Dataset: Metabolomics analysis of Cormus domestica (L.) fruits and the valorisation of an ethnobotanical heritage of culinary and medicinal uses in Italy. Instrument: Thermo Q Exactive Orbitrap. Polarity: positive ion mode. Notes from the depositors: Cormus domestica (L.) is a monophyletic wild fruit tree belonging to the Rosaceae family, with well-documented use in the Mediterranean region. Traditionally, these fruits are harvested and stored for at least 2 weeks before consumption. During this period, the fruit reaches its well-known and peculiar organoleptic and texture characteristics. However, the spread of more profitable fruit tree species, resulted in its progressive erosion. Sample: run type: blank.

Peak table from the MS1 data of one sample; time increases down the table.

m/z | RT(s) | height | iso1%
427.246 | 618 | 3.9e5 | -
408.368 | 618 | 3.2e5 | -
433.154 | 618 | 2.9e5 | -
195.123 | 618 | 7.1e5 | -
138.989 | 618 | 2.7e5 | -
311.198 | 618 | 5.2e5 | -
556.442 | 619 | 2.0e6 | 31
257.190 | 619 | 1.6e6 | 24
644.494 | 619 | 8.5e5 | -
380.246 | 619 | 7.2e5 | -
407.336 | 619 | 5.8e5 | -
688.520 | 619 | 5.5e5 | -
451.362 | 619 | 5.3e5 | -
141.089 | 619 | 3.1e5 | -
605.423 | 619 | 2.0e6 | -
600.468 | 619 | 1.4e6 | 36
377.768 | 619 | 3.7e5 | -
495.389 | 619 | 3.6e5 | -
239.149 | 619 | 3.5e5 | -
399.781 | 619 | 3.5e5 | -
732.546 | 619 | 3.2e5 | -
242.248 | 619 | 2.9e5 | -
649.449 | 619 | 1.2e6 | 37
693.475 | 619 | 7.7e5 | -
149.018 | 619 | 5.0e5 | -
323.219 | 620 | 1.2e6 | -
421.794 | 620 | 3.6e5 | -
475.351 | 620 | 3.2e5 | -
352.245 | 620 | 2.8e5 | -
377.197 | 620 | 5.8e5 | -
399.178 | 620 | 9.0e5 | -
606.426 | 621 | 6.0e5 | -
358.232 | 621 | 4.6e5 | -
737.502 | 621 | 3.3e5 | -
380.747 | 621 | 2.7e5 | -
402.258 | 621 | 5.7e5 | -
424.272 | 621 | 4.4e5 | -
645.497 | 621 | 3.2e5 | -
299.258 | 621 | 3.1e5 | -
329.245 | 622 | 1.9e6 | 23
162.992 | 622 | 9.8e5 | -
289.252 | 622 | 3.5e5 | -
165.987 | 622 | 2.7e5 | -
149.023 | 622 | 1.5e6 | -
141.958 | 622 | 1.4e6 | -
179.070 | 622 | 1.2e6 | -
277.214 | 622 | 1.0e6 | -
291.195 | 622 | 7.2e5 | -
161.059 | 622 | 7.1e5 | -
349.214 | 622 | 7.0e5 | -
289.273 | 622 | 3.0e5 | -
325.235 | 622 | 1.8e6 | -
356.316 | 622 | 3.5e5 | -
427.245 | 623 | 4.8e5 | -
433.154 | 623 | 4.1e5 | -
383.255 | 623 | 3.1e5 | -
425.287 | 623 | 1.5e6 | 23
399.358 | 623 | 9.6e5 | -
345.300 | 623 | 4.0e5 | -
327.289 | 623 | 3.7e5 | -
315.184 | 623 | 3.2e5 | -
165.988 | 623 | 3.1e5 | -
356.286 | 623 | 2.9e5 | -
421.340 | 624 | 1.4e6 | 21
371.219 | 624 | 1.2e6 | 26
256.263 | 624 | 3.6e5 | -
340.393 | 624 | 2.9e5 | -
171.138 | 624 | 2.7e5 | -
149.003 | 624 | 2.7e5 | -
273.206 | 625 | 3.3e5 | -
143.035 | 625 | 2.8e5 | -
275.258 | 625 | 2.3e6 | 19
295.263 | 625 | 1.9e6 | 16
149.023 | 625 | 1.6e6 | -
351.229 | 625 | 8.0e5 | -
353.209 | 625 | 7.3e5 | -
443.205 | 625 | 7.0e5 | -
292.284 | 625 | 5.2e5 | -
313.214 | 625 | 5.0e5 | -
332.279 | 625 | 4.6e5 | -
421.223 | 625 | 4.5e5 | -
531.387 | 625 | 2.7e5 | -
439.266 | 625 | 8.6e5 | -
319.284 | 625 | 6.4e5 | -
263.237 | 625 | 3.7e5 | -
216.999 | 625 | 2.7e5 | -
336.311 | 626 | 5.9e5 | -
363.310 | 626 | 4.3e5 | -
293.187 | 626 | 3.5e5 | -
409.292 | 626 | 2.8e5 | -
380.337 | 626 | 6.4e5 | -
271.205 | 626 | 4.7e5 | -
327.251 | 626 | 2.7e5 | -
429.262 | 626 | 3.6e5 | -
274.906 | 626 | 3.0e5 | -
130.964 | 626 | 3.0e5 | -
308.230 | 627 | 2.8e5 | -
361.235 | 627 | 2.4e6 | 22
305.245 | 627 | 6.7e5 | -
379.282 | 627 | 3.6e5 | -
143.035 | 627 | 2.9e5 | -
309.240 | 627 | 8.9e5 | -
399.212 | 627 | 3.9e5 | -
304.933 | 627 | 2.7e5 | -
267.229 | 628 | 1.4e6 | 19
335.222 | 628 | 8.4e5 | -
141.958 | 628 | 1.2e6 | -
487.231 | 628 | 4.6e5 | -
360.311 | 628 | 4.0e5 | -
203.127 | 628 | 3.0e5 | -
295.224 | 628 | 5.3e5 | -
289.273 | 628 | 3.2e5 | -
161.059 | 628 | 3.2e5 | -
447.356 | 628 | 4.5e5 | -
302.245 | 629 | 1.7e6 | 19
280.263 | 629 | 7.3e5 | -
425.374 | 629 | 2.7e5 | -
327.229 | 629 | 6.2e5 | -
297.049 | 629 | 2.8e5 | -
107.070 | 629 | 7.7e5 | -
559.131 | 629 | 7.3e5 | 46
292.261 | 630 | 8.3e5 | -
270.279 | 630 | 5.7e5 | -
453.293 | 630 | 3.2e5 | -
115.039 | 630 | 2.7e5 | -
143.033 | 630 | 2.7e5 | -
663.465 | 630 | 2.0e6 | -
377.326 | 630 | 2.0e6 | 25
350.326 | 630 | 2.0e6 | 20
151.096 | 630 | 1.4e6 | -
387.253 | 630 | 1.2e6 | 47
707.491 | 630 | 1.2e6 | 39
195.123 | 630 | 1.2e6 | -
409.267 | 630 | 9.1e5 | 40
422.384 | 630 | 6.8e5 | -
751.517 | 630 | 5.6e5 | -
378.357 | 630 | 5.0e5 | -
239.149 | 630 | 4.8e5 | -
333.300 | 630 | 4.7e5 | -
309.276 | 630 | 4.2e5 | -
614.483 | 631 | 2.1e6 | 38
141.958 | 631 | 1.4e6 | -
658.510 | 631 | 1.4e6 | 32
421.352 | 631 | 8.5e5 | -
465.378 | 631 | 7.8e5 | -
365.240 | 631 | 7.2e5 | 45
413.286 | 631 | 6.2e5 | -
406.789 | 631 | 5.7e5 | 54
431.279 | 631 | 5.5e5 | 55
509.404 | 631 | 5.2e5 | -
384.776 | 631 | 5.1e5 | -
457.313 | 631 | 4.4e5 | -
371.256 | 631 | 3.8e5 | -
501.339 | 631 | 3.1e5 | -
408.368 | 631 | 3.0e5 | -
89.060 | 631 | 3.0e5 | -
468.389 | 631 | 2.8e5 | -
277.214 | 631 | 1.4e6 | -
702.536 | 631 | 6.9e5 | 44
553.431 | 631 | 3.8e5 | -
347.256 | 631 | 3.3e5 | -
325.213 | 631 | 3.1e5 | -
211.130 | 631 | 2.9e5 | -
362.326 | 631 | 2.7e5 | -
664.468 | 631 | 7.5e5 | -
369.261 | 631 | 6.7e5 | -
104.107 | 632 | 4.7e5 | -
116.982 | 632 | 5.0e5 | -
377.266 | 632 | 3.3e5 | -
575.283 | 632 | 4.1e5 | -
428.802 | 632 | 3.8e5 | -
297.279 | 633 | 2.5e6 | 22
325.235 | 633 | 9.7e5 | -
353.245 | 633 | 4.5e5 | -
156.954 | 633 | 3.7e5 | -
746.562 | 633 | 3.3e5 | -
165.091 | 633 | 4.2e5 | -
278.245 | 633 | 2.9e5 | -
285.221 | 634 | 2.6e5 | -
405.203 | 634 | 5.9e5 | -
307.203 | 634 | 3.8e5 | -
523.360 | 634 | 3.6e5 | -
241.104 | 634 | 2.7e5 | -
169.122 | 634 | 2.7e5 | -
371.232 | 635 | 4.9e5 | -
619.310 | 635 | 4.8e5 | -
427.303 | 635 | 3.4e5 | -
663.336 | 635 | 3.1e5 | -
152.046 | 635 | 2.6e5 | -
377.266 | 636 | 2.5e6 | 22
383.276 | 636 | 7.7e5 | -
499.128 | 636 | 4.5e5 | -
323.196 | 636 | 3.4e5 | -
368.425 | 636 | 1.1e6 | 24
138.055 | 636 | 2.8e5 | -
329.268 | 636 | 3.4e5 | -
149.023 | 637 | 1.6e6 | -
291.229 | 637 | 2.8e5 | -
331.216 | 637 | 2.7e5 | -
116.991 | 637 | 3.6e5 | -
303.229 | 637 | 2.7e5 | -
339.250 | 637 | 1.3e6 | -
203.061 | 637 | 2.7e5 | -
322.271 | 638 | 6.6e5 | -
143.035 | 638 | 3.1e5 | -
282.221 | 638 | 1.6e6 | 29
329.245 | 638 | 5.5e5 | -
371.162 | 639 | 5.5e5 | -
141.958 | 639 | 1.2e6 | -
427.303 | 639 | 3.2e5 | -
295.224 | 640 | 5.0e5 | -
438.503 | 640 | 3.7e5 | -
183.102 | 640 | 2.9e5 | -
313.274 | 640 | 1.0e6 | -
537.376 | 640 | 7.2e5 | 33
281.245 | 640 | 6.9e5 | -
351.229 | 640 | 6.4e5 | -
330.300 | 640 | 5.7e5 | -
358.331 | 640 | 3.1e5 | -
263.237 | 640 | 2.8e5 | -
295.263 | 640 | 8.9e5 | -
438.287 | 641 | 3.9e5 | -
339.157 | 641 | 9.0e5 | -
416.274 | 641 | 4.6e5 | -
716.552 | 641 | 3.8e5 | -
149.007 | 641 | 6.8e5 | -
394.261 | 641 | 5.4e5 | -
633.454 | 642 | 1.7e6 | 37
677.481 | 642 | 9.6e5 | 42
628.499 | 642 | 8.8e5 | 44
721.507 | 642 | 6.0e5 | -
765.533 | 642 | 2.9e5 | -
584.473 | 642 | 1.6e6 | 32
141.958 | 642 | 1.2e6 | -
349.271 | 642 | 6.2e5 | -
672.525 | 642 | 6.1e5 | 34
396.271 | 642 | 5.4e5 | -
361.271 | 642 | 4.7e5 | -
436.399 | 642 | 4.4e5 | -
392.373 | 642 | 3.4e5 | -
643.527 | 642 | 3.1e5 | -
540.447 | 642 | 2.3e6 | 31
496.420 | 642 | 1.9e6 | 31
452.394 | 642 | 1.9e6 | 25
408.368 | 642 | 1.9e6 | 22
364.342 | 642 | 1.1e6 | -
151.096 | 642 | 9.0e5 | -
391.341 | 642 | 7.8e5 | -
378.222 | 642 | 5.0e5 | -
354.269 | 642 | 4.3e5 | -
435.368 | 642 | 4.0e5 | -
303.231 | 642 | 3.6e5 | -
183.101 | 642 | 2.8e5 | -
385.271 | 642 | 2.7e5 | -
145.049 | 642 | 1.1e6 | -
143.106 | 642 | 2.8e5 | -
475.201 | 643 | 2.8e5 | -
363.287 | 643 | 4.6e5 | -
170.978 | 643 | 2.7e5 | -
145.049 | 644 | 1.3e6 | -
149.006 | 644 | 6.1e5 | -
372.248 | 644 | 4.9e5 | -
400.305 | 644 | 2.3e6 | 22
384.311 | 644 | 1.9e6 | 22
161.096 | 644 | 1.4e6 | -
265.180 | 644 | 1.2e6 | -
320.235 | 644 | 6.0e5 | -
273.146 | 644 | 5.8e5 | -
159.117 | 644 | 5.0e5 | -
177.091 | 644 | 4.9e5 | -
377.208 | 644 | 4.6e5 | -
175.112 | 644 | 3.3e5 | -
141.091 | 644 | 3.3e5 | -
151.075 | 644 | 2.7e5 | -
633.150 | 644 | 6.1e5 | -
634.151 | 644 | 4.0e5 | -
184.977 | 644 | 2.8e5 | -
347.255 | 645 | 1.8e6 | 26
449.372 | 645 | 5.2e5 | -
451.303 | 645 | 3.2e5 | -
628.195 | 645 | 3.1e5 | -
427.389 | 645 | 3.9e5 | -
307.261 | 645 | 2.7e5 | -
379.281 | 646 | 2.2e6 | 22
141.958 | 646 | 1.1e6 | -
369.240 | 646 | 6.7e5 | -
331.284 | 646 | 5.0e5 | -
415.236 | 646 | 4.7e5 | -
421.253 | 646 | 4.4e5 | -
329.245 | 646 | 2.8e5 | -
162.992 | 647 | 8.8e5 | -
551.391 | 647 | 2.7e5 | -
94.065 | 647 | 2.6e5 | -
293.247 | 647 | 7.0e5 | -
363.251 | 647 | 3.7e5 | -
116.990 | 648 | 4.1e5 | -
153.052 | 648 | 2.9e5 | -
271.151 | 648 | 2.8e5 | -
377.208 | 648 | 3.8e5 | -
365.200 | 648 | 3.7e5 | -
356.279 | 648 | 2.3e6 | -
466.534 | 648 | 2.2e6 | 32
384.310 | 648 | 1.5e6 | 24
325.211 | 648 | 1.4e6 | -
265.180 | 648 | 1.2e6 | -
135.080 | 648 | 1.1e6 | -
319.195 | 648 | 8.6e5 | -
160.124 | 648 | 5.6e5 | -
343.161 | 648 | 4.5e5 | -
393.198 | 648 | 3.9e5 | -
273.146 | 648 | 3.4e5 | -
118.077 | 648 | 3.4e5 | -
345.158 | 648 | 3.1e5 | -
117.070 | 648 | 2.8e5 | -
159.117 | 649 | 8.2e5 | -
116.981 | 649 | 5.2e5 | -
175.112 | 649 | 3.1e5 | -
167.067 | 649 | 2.9e5 | -
149.023 | 649 | 1.3e6 | -
309.241 | 649 | 3.1e5 | -
395.255 | 650 | 8.1e5 | -
374.326 | 650 | 6.3e5 | -
441.252 | 650 | 6.0e5 | -
309.276 | 650 | 3.8e5 | -
452.394 | 650 | 3.2e5 | -
339.288 | 650 | 2.9e5 | -
74.097 | 650 | 2.7e5 | -
325.271 | 650 | 2.3e6 | 16
357.300 | 650 | 6.4e5 | -
447.269 | 650 | 4.8e5 | -
183.026 | 650 | 2.7e5 | -
370.301 | 650 | 4.8e5 | -
451.339 | 650 | 3.6e5 | -
225.146 | 650 | 2.7e5 | -
299.146 | 650 | 2.8e5 | -
215.052 | 650 | 2.7e5 | -
250.178 | 651 | 1.5e6 | -
145.049 | 651 | 1.0e6 | -
203.043 | 651 | 2.9e5 | -
287.133 | 651 | 2.9e5 | -
389.397 | 651 | 2.8e5 | -
228.196 | 651 | 2.3e6 | 14
149.007 | 651 | 6.1e5 | -
424.282 | 651 | 5.4e5 | -
399.287 | 651 | 2.9e5 | -
141.958 | 651 | 1.2e6 | -
187.133 | 651 | 2.8e5 | -
307.261 | 651 | 2.7e5 | -
374.858 | 651 | 2.7e5 | -
480.550 | 652 | 6.0e5 | -
573.146 | 652 | 5.1e5 | -
363.287 | 652 | 4.7e5 | -
568.191 | 652 | 3.2e5 | -
283.151 | 652 | 2.9e5 | -
367.245 | 652 | 2.8e5 | -
297.049 | 652 | 2.8e5 | -
203.062 | 652 | 2.7e5 | -
201.006 | 652 | 3.0e5 | -
231.084 | 653 | 3.3e5 | -
141.958 | 653 | 1.1e6 | -
149.018 | 653 | 5.7e5 | -
406.329 | 653 | 1.8e6 | 28
377.212 | 653 | 1.2e6 | -
202.180 | 653 | 3.1e5 | -
384.347 | 653 | 3.1e5 | -
305.245 | 654 | 9.0e5 | -
133.002 | 654 | 3.2e5 | -
303.897 | 654 | 2.9e5 | -
135.992 | 654 | 2.9e5 | -
281.136 | 654 | 2.8e5 | -
411.250 | 654 | 1.1e6 | -
162.992 | 654 | 8.9e5 | -
149.006 | 654 | 6.6e5 | -
253.104 | 654 | 3.7e5 | -
349.271 | 654 | 7.7e5 | -
317.245 | 654 | 4.6e5 | -
331.225 | 654 | 2.7e5 | -
421.328 | 655 | 3.1e5 | -
770.850 | 655 | 2.7e5 | -
408.308 | 655 | 1.8e6 | 30
162.991 | 655 | 8.9e5 | -
250.177 | 655 | 8.1e5 | -
203.043 | 655 | 3.1e5 | -
406.253 | 655 | 1.1e6 | 37
228.196 | 655 | 9.4e5 | -
418.879 | 656 | 2.9e5 | -
149.023 | 656 | 1.4e6 | -
465.355 | 656 | 2.9e5 | -
295.263 | 656 | 2.9e5 | -
176.922 | 656 | 3.3e5 | -
155.105 | 656 | 3.0e5 | -
538.592 | 656 | 2.7e5 | -
284.295 | 657 | 2.5e6 | 18
306.276 | 657 | 2.5e6 | 23
315.229 | 657 | 4.9e5 | -
183.101 | 657 | 2.7e5 | -
145.049 | 657 | 9.0e5 | -
707.168 | 657 | 4.5e5 | -
441.297 | 657 | 4.3e5 | -
879.740 | 657 | 3.9e5 | -
